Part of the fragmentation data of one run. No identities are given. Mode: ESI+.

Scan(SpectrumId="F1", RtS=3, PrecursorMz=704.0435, peakList=[(644.0096,999),(602.0211,120),(645.0097,114),(622.0283,75),(582.0213,69),(84.9600,67),(685.9688,54),(677.9852,41)])

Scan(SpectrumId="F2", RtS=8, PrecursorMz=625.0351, peakList=[(622.0291,999),(623.0316,191),(540.0060,121),(477.9899,41),(558.0173,34),(393.9718,28),(475.9957,26),(455.9889,21)])

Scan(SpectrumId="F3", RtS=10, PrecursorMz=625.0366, peakList=[(622.0288,999),(623.0315,191),(540.0062,109),(477.9893,43),(558.0173,38),(455.9884,25),(475.9939,24),(393.9710,22)])

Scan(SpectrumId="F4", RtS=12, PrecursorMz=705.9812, peakList=[(216.9226,999),(226.9511,578),(158.9638,400),(278.8918,330),(232.8941,315),(206.8931,275),(218.9205,262),(96.9219,239),(266.8479,233),(90.9770,197),(191.0777,195),(208.8895,178),(280.0895,170),(112.8953,157),(264.8540,154),(256.8208,153),(280.8872,148),(106.9505,139)])

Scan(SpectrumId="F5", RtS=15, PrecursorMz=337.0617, peakList=[(337.0613,999),(279.0558,740),(204.0239,656),(132.0034,423),(146.0187,406),(203.0764,318),(178.0078,221),(175.0459,176),(233.0505,170),(221.0178,138),(138.0528,130),(261.0452,109),(221.0516,109),(160.0331,96),(189.0594,83),(217.0543,82),(164.0286,79),(235.0658,71)])

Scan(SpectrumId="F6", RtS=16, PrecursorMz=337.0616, peakList=[(337.0606,999),(279.0570,754),(204.0239,712),(132.0029,635),(146.0192,432),(203.0764,353),(178.0087,270),(175.0450,241),(233.0502,188),(261.0453,166),(221.0500,142),(217.0569,110),(138.0505,105),(235.0660,96),(247.0653,85),(189.0609,82),(221.0170,81),(280.0591,80)])

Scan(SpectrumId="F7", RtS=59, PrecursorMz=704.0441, peakList=[(644.0095,999),(645.0093,145),(602.0366,99),(84.0797,71),(622.0187,44),(543.8989,43)])

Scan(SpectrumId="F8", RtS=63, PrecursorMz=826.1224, peakList=[(622.0294,999),(188.0702,359),(623.0284,164),(205.0978,108),(189.0727,33),(206.0983,28),(624.0308,23),(621.9542,20)])

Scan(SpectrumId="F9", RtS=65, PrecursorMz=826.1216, peakList=[(622.0290,999),(188.0704,396),(623.0303,162),(205.0962,136),(189.0747,71),(624.0229,29),(644.0222,25),(540.0098,24)])

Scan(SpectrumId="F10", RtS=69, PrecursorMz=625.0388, peakList=[(622.0284,999),(623.0317,186),(540.0053,112),(477.9892,45),(558.0165,36),(475.9927,24),(393.9716,22),(455.9879,21)])

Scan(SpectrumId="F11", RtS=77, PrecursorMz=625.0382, peakList=[(622.0290,999),(623.0320,193),(540.0058,113),(477.9896,46),(558.0167,39),(393.9714,25),(455.9874,25),(475.9942,24),(541.0085,20)])

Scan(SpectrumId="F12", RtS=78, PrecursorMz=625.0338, peakList=[(622.0292,999),(623.0323,186),(540.0059,117),(477.9900,46),(558.0172,40),(393.9711,26),(475.9953,23)])

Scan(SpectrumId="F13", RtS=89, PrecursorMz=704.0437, peakList=[(644.0088,999),(602.0262,194),(645.0154,173),(622.0297,61),(477.9885,47)])

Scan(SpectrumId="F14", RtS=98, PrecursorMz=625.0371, peakList=[(622.0289,999),(623.0316,193),(540.0062,121),(477.9894,47),(558.0176,37),(475.9938,26),(393.9704,25),(455.9873,23)])

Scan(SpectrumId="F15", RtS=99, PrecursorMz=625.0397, peakList=[(622.0290,999),(623.0318,190),(540.0061,126),(477.9887,49),(558.0164,41),(393.9717,32),(475.9940,30),(455.9879,28),(413.9777,21)])

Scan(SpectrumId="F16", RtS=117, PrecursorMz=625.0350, peakList=[(622.0284,999),(623.0310,183),(540.0057,128),(477.9897,50),(558.0168,42),(393.9714,30),(475.9931,29),(455.9881,27)])

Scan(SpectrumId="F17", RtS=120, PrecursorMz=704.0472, peakList=[(644.0104,999),(645.0117,226),(602.0278,90),(622.0283,78),(665.9878,45),(567.7479,41)])

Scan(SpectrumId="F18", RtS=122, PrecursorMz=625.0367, peakList=[(622.0288,999),(623.0320,189),(540.0065,119),(477.9903,47),(558.0171,41),(475.9936,32),(393.9713,27),(455.9874,22)])

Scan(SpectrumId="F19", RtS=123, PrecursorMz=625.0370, peakList=[(622.0290,999),(623.0321,197),(540.0068,124),(477.9895,48),(558.0167,35),(393.9704,29),(475.9937,29),(455.9881,27),(413.9777,21)])

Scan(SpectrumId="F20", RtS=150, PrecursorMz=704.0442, peakList=[(644.0106,999),(645.0109,105),(602.0221,78),(232.9866,61),(84.0805,52),(494.1749,51),(685.9719,50)])

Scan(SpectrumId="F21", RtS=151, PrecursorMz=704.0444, peakList=[(644.0097,999),(645.0089,146),(602.0292,129),(84.0817,56),(582.0108,41)])

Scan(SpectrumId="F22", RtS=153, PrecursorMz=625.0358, peakList=[(622.0294,999),(623.0328,190),(540.0063,128),(477.9898,51),(558.0168,43),(393.9698,33),(475.9942,30),(455.9877,30)])

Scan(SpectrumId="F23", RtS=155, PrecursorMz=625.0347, peakList=[(622.0289,999),(623.0325,190),(540.0062,122),(477.9894,50),(558.0177,43),(475.9945,26),(393.9703,26),(455.9865,26)])

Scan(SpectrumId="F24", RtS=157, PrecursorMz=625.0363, peakList=[(622.0289,999),(623.0317,192),(540.0061,127),(477.9904,45),(558.0170,38),(475.9944,27),(393.9705,25),(455.9870,24)])

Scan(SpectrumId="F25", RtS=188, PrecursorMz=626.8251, peakList=[(624.0344,999),(623.0322,375),(625.0357,106),(541.0068,67),(560.0178,62),(173.1255,58),(479.9953,55),(542.0111,51),(201.1218,37),(622.0451,32),(477.9985,31),(626.8293,26),(412.9811,23),(393.9591,22),(415.9685,21)])

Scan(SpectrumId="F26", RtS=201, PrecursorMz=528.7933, peakList=[(364.2153,999),(528.7919,740),(187.1449,692),(364.7134,396),(355.6958,201),(365.2175,177),(199.1084,131),(356.2047,106),(175.1177,104),(215.1393,98),(251.1656,95),(345.2244,93),(484.3048,92),(366.1733,82),(227.0995,80),(188.1458,77),(70.0662,65),(383.2058,65)])

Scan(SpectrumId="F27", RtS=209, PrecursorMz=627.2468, peakList=[(624.0319,999),(451.2154,974),(452.2187,235),(625.0321,219),(627.2443,171),(445.2243,115),(542.0147,97),(211.1433,83),(457.9891,72),(183.1473,71),(453.2136,57),(560.0188,53),(393.2119,49),(340.1886,43),(622.0264,40),(395.9828,37),(394.2126,35),(543.0073,34)])

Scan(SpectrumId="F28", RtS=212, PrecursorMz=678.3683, peakList=[(173.1285,999),(642.3583,333),(201.1225,293),(258.1445,213),(643.3566,122),(175.1194,118),(240.1332,104),(327.1670,94),(174.1302,83),(339.2040,72),(625.3309,67),(440.2493,62),(345.1763,56),(202.1257,55),(329.1820,55),(422.2422,47),(257.1278,46),(186.0863,46)])

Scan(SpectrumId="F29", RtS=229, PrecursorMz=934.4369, peakList=[(934.4359,999),(690.2584,538),(785.3274,532),(217.0827,456),(803.3391,454),(603.2277,445),(288.1187,436),(316.1129,356),(672.2534,348),(514.1800,320),(532.1909,285),(585.2159,241),(786.3351,238),(474.1808,231),(417.1602,220),(691.2551,208),(201.0848,182),(369.1742,180)])

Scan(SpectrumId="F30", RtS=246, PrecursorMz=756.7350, peakList=[(434.2033,999),(269.1260,219),(270.1105,146),(173.1272,141),(201.1225,140),(389.1837,138),(280.1324,129),(155.0804,95),(229.1179,80),(279.1339,76),(287.1324,71),(435.2130,61),(533.2704,58),(417.1754,54),(263.1023,50),(416.1996,46),(328.1895,42),(337.1505,40)])

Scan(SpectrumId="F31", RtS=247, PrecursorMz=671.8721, peakList=[(279.1339,999),(251.1502,323),(364.2341,312),(280.1365,168),(477.3170,85),(365.2373,70),(166.0626,65),(70.0668,61),(223.1547,59),(234.1257,50),(392.2196,48),(665.3994,45),(110.0724,43),(86.0964,42),(564.3502,37),(252.1535,37),(431.7426,36),(647.3826,32)])

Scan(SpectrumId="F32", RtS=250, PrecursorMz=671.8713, peakList=[(279.1338,999),(280.1353,288),(251.1510,278),(364.2339,253),(129.1037,113),(564.3566,89),(477.3226,88),(213.0844,63),(488.9954,56),(431.7448,53)])

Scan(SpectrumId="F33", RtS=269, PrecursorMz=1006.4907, peakList=[(1006.4885,999),(808.8762,647),(263.1389,540),(809.3813,509),(809.8834,297),(367.2361,267),(731.8411,246),(395.2291,192),(732.3387,176),(155.0821,170),(563.2824,158),(86.0962,148),(810.3857,134),(464.2123,129),(400.2015,109),(409.2065,107),(549.3025,101),(110.0714,100)])

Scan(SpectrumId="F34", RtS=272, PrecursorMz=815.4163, peakList=[(815.4172,999),(340.1252,536),(110.0711,482),(427.1559,363),(322.1154,306),(225.0973,231),(409.1460,180),(522.2277,159),(714.8861,159),(175.1203,154),(714.3852,153),(806.4129,146),(806.9093,138),(807.4094,136),(540.2420,117),(401.2856,109),(304.1035,103),(428.1594,96)])

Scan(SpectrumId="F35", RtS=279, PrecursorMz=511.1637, peakList=[(293.0684,999),(275.0598,672),(294.0722,180),(311.0787,145),(276.0597,107),(312.0822,92),(175.0463,88),(211.0627,66),(315.0439,64),(155.0834,61),(231.0726,61),(291.0502,55)])

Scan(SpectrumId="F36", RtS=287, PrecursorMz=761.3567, peakList=[(221.1289,999),(708.3157,980),(120.0807,497),(709.3231,335),(302.1486,265),(249.1246,251),(621.2866,242),(262.1497,217),(536.2473,200),(155.0836,197),(492.2456,195),(175.1165,176),(245.0964,170),(518.2407,155),(219.1464,155),(631.2831,139),(274.1533,138),(449.2168,129)])

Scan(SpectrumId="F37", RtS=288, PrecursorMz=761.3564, peakList=[(221.1280,999),(708.3155,554),(120.0802,505),(492.2403,201),(249.1226,197),(302.1512,190),(621.2880,162),(155.0824,153),(709.3147,150),(262.1472,148),(245.0963,148),(222.1313,138),(536.2578,130),(187.0704,102),(303.1575,97),(710.3201,97),(219.1493,97),(544.2504,87)])

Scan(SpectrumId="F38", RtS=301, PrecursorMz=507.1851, peakList=[(443.1403,999),(425.1284,420),(136.9219,326),(154.9328,260),(444.1447,241),(195.9583,221),(213.9701,202),(407.1167,196),(177.9489,111),(253.1943,103),(158.9049,96),(461.1514,95),(271.1974,94),(363.1896,81),(466.1302,80),(327.1618,75),(172.9429,71),(426.1300,70)])

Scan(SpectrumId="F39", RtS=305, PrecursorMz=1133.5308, peakList=[(1009.4740,999),(1008.9726,921),(1133.5326,664),(1009.9741,566),(302.1503,512),(221.1281,449),(536.2498,298),(1010.4776,295),(155.0810,290),(421.2244,229),(708.3177,199),(449.2186,187),(249.1238,187),(274.1547,166),(120.0807,146),(784.3685,143),(550.2665,138),(697.3301,138)])

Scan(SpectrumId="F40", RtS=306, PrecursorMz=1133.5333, peakList=[(1008.9700,999),(1009.4713,965),(1133.5325,732),(302.1505,663),(1009.9720,584),(221.1275,527),(536.2502,351),(155.0805,346),(1010.4745,290),(421.2259,289),(449.2187,260),(249.1238,253),(274.1571,231),(120.0802,223),(708.3157,219),(492.2421,181),(518.2402,163),(262.1513,163)])

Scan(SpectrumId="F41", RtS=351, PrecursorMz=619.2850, peakList=[(540.0059,999),(477.9901,409),(558.0176,337),(475.9942,238),(455.9892,228),(393.9707,219),(415.9734,146),(413.9782,122),(331.9549,110),(541.0096,77),(351.9612,74),(289.9442,68),(457.9810,58),(290.9277,48),(353.9566,47),(291.9396,40),(373.9634,39),(125.9910,38)])

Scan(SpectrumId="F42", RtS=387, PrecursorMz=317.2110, peakList=[(138.9942,999),(233.0357,827),(121.0289,443),(139.9989,104),(234.0408,101),(155.0853,69),(140.9918,51),(88.0763,49),(131.0836,49),(119.0859,45),(145.0982,45),(121.0640,42),(147.1182,41),(271.2815,38),(159.0787,38),(123.1199,36)])

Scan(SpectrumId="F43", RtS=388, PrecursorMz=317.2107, peakList=[(138.9939,999),(233.0362,569),(121.0278,336),(234.0430,95),(157.1026,81),(140.9899,67),(97.0641,64),(169.1018,64),(119.0469,56),(143.0816,52),(98.9774,49),(156.0900,49),(133.0623,48),(271.1763,46),(119.0847,46),(149.0153,45),(122.0309,45),(251.1603,45)])

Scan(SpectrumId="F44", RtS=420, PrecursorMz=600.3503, peakList=[(339.2903,999),(340.2926,320),(155.0115,276),(188.0908,120),(516.3116,91),(152.0701,81),(517.3097,71),(220.0384,69),(265.2524,69),(122.0624,62),(247.2441,61),(276.0616,47),(98.9853,46),(173.0172,46),(149.1335,43),(140.0703,38),(135.1176,35),(243.0290,33)])

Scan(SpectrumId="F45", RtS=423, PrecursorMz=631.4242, peakList=[(335.1896,999),(353.1996,767),(317.1785,370),(336.1935,211),(354.2047,147),(318.1817,86),(371.2093,29),(355.2057,26),(595.4030,24),(337.1935,23)])

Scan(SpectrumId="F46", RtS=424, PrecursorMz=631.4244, peakList=[(335.1894,999),(353.1995,760),(317.1782,378),(336.1942,199),(354.2040,162),(318.1808,82),(355.2092,32),(337.1957,25),(319.1840,22)])

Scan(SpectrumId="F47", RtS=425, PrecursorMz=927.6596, peakList=[(335.1893,999),(353.2003,839),(595.4025,545),(317.1798,346),(613.4164,245),(631.4257,242),(596.4062,170),(336.1925,165),(371.2104,162),(354.2051,147),(632.4266,108),(614.4149,80),(341.2066,67),(318.1830,66),(597.4135,50),(355.2122,40),(372.2130,35),(337.1912,32)])

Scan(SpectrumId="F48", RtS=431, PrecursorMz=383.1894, peakList=[(365.1789,999),(383.1910,418),(366.1823,139),(227.0567,119),(191.0367,103),(151.0060,83),(133.0649,75),(211.0641,75),(123.0110,73),(295.1009,71),(110.9765,65),(209.0485,64),(231.0661,63),(353.1414,62),(367.1948,57),(170.0226,55),(214.0508,55),(351.1850,55)])

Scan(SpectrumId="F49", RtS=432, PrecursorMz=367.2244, peakList=[(131.0843,999),(367.2245,798),(365.2059,750),(146.0953,699),(218.1203,573),(206.1170,498),(132.0776,478),(107.0872,454),(119.0854,442),(129.0712,422),(157.0984,419),(349.2096,415),(189.1622,359),(144.0806,316),(250.1863,308),(219.1286,300)])

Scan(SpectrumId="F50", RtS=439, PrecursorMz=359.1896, peakList=[(341.1804,999),(359.1881,668),(209.0500,198),(342.1784,197),(343.1886,116),(128.9848,78),(185.0476,70),(191.0376,70),(201.0411,66),(265.0751,65),(189.0212,63),(104.9983,62),(198.0173,61),(339.1718,57),(159.1172,54),(227.0589,53),(207.0309,50),(132.9949,49)])

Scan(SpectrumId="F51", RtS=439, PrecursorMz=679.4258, peakList=[(359.1895,999),(341.1786,693),(377.1999,235),(360.1939,229),(342.1822,148),(361.2053,109),(379.2111,64),(343.1932,41),(378.2022,32),(365.1806,31),(343.2236,30),(383.1862,27),(357.1555,25),(367.2158,24),(362.2114,23)])

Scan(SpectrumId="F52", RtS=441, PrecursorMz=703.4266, peakList=[(365.1793,999),(383.1883,541),(385.2047,378),(367.1899,259),(366.1837,250),(359.1912,224),(341.1793,128),(384.1908,115),(383.2567,90),(403.2133,85),(368.2008,72),(386.2088,70),(369.2363,64),(381.1640,48),(381.2389,47),(401.2017,36),(644.0079,33),(343.1933,32)])

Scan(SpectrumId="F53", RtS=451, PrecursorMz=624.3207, peakList=[(622.0289,999),(540.0062,109),(477.9904,46),(558.0176,36),(475.9931,23),(455.9884,22),(393.9712,22)])

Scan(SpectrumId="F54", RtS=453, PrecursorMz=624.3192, peakList=[(622.0292,999),(540.0067,109),(477.9888,45),(558.0164,35),(475.9930,26),(393.9708,23),(455.9876,22)])

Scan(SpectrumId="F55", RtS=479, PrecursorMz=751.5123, peakList=[(751.5173,999)])

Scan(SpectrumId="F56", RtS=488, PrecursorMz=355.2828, peakList=[(355.2829,999),(335.1897,127),(317.1805,102),(318.1875,59),(285.1778,54),(303.1815,52),(95.0155,47)])

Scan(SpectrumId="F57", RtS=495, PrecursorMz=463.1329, peakList=[(299.0625,999),(225.0417,877),(223.0636,606),(207.0314,386),(281.0520,309),(300.0606,299),(355.0670,210),(226.0426,198),(301.0589,134),(285.0081,132),(149.0472,125),(224.0644,121),(283.0333,104),(282.0521,100),(209.0202,94),(359.0323,78),(286.0097,68),(267.0084,66)])

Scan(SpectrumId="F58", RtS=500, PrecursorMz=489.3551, peakList=[(489.3523,999),(487.3551,210),(135.1187,57),(486.3307,55)])

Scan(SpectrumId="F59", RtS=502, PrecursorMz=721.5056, peakList=[(721.5084,999),(373.2081,73),(374.2105,41),(437.2107,40)])

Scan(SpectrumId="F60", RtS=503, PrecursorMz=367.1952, peakList=[(367.1936,999),(179.0370,50),(227.0591,47),(141.0263,46),(209.0450,43),(137.0289,40),(175.0303,39),(249.0878,35),(197.0475,34),(157.0163,33),(93.0709,32),(105.0025,30),(277.1113,30)])

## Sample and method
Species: Homo sapiens
Instrument: maXis
Run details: extract: ethanol-water (9:1); clinical group: HIV infection; method: C18 reverse phase, positive ESI, Bruker maXis Impact HD; material: blood plasma
Project: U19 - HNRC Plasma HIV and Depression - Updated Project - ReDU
